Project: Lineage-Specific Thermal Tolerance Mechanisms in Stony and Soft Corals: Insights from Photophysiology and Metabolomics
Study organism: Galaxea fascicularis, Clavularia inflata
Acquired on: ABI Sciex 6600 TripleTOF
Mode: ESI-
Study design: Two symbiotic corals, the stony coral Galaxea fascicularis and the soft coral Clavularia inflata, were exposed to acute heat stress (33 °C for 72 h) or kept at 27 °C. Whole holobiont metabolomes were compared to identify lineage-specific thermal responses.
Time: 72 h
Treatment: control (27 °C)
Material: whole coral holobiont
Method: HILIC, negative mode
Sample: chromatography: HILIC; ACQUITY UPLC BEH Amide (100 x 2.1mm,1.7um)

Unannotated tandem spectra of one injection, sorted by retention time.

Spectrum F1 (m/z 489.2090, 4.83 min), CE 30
489.210 | 1000;
172.111 | 423;
379.164 | 258;
281.127 | 222;
281.103 | 220;
59.016 | 216;
415.187 | 162;
260.117 | 128;
445.216 | 112;
443.048 | 111;
155.083 | 66;
354.141 | 50;
346.921 | 49;
148.041 | 32;
128.032 | 30

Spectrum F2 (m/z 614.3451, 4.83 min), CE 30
570.322 | 1000;
614.348 | 755;
584.282 | 55;
584.312 | 55

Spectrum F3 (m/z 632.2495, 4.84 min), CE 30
632.253 | 1000;
632.338 | 33;
632.291 | 33

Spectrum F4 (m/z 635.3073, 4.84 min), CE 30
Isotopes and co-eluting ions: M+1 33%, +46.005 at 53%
635.308 | 1000;
591.284 | 100;
591.256 | 94;
571.314 | 58

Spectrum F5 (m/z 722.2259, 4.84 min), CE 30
722.223 | 1000;
594.240 | 680;
626.228 | 310;
612.274 | 230;
704.232 | 123

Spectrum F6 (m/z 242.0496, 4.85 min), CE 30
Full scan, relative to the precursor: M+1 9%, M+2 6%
61.989 | 1000

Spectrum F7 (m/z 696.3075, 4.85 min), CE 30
669.306 | 1000;
696.307 | 735;
265.147 | 93;
678.420 | 90;
61.990 | 52;
669.263 | 30;
652.363 | 29

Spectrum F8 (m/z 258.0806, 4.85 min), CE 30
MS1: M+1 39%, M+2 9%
116.072 | 1000;
61.991 | 487;
131.949 | 355

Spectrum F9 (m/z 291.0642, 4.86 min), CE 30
212.935 | 1000;
72.994 | 878;
254.947 | 821;
132.978 | 790;
116.925 | 741;
59.016 | 658;
174.995 | 453;
212.948 | 375;
130.996 | 196

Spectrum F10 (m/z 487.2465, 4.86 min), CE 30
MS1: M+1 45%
457.232 | 1000;
297.113 | 440;
469.243 | 368;
284.120 | 287;
457.244 | 273;
59.014 | 65

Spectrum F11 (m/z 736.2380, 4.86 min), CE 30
736.233 | 1000;
626.293 | 154;
658.241 | 79

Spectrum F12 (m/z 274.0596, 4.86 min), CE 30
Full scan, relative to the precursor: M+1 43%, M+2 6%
211.062 | 1000;
61.989 | 994;
116.073 | 680;
169.009 | 671
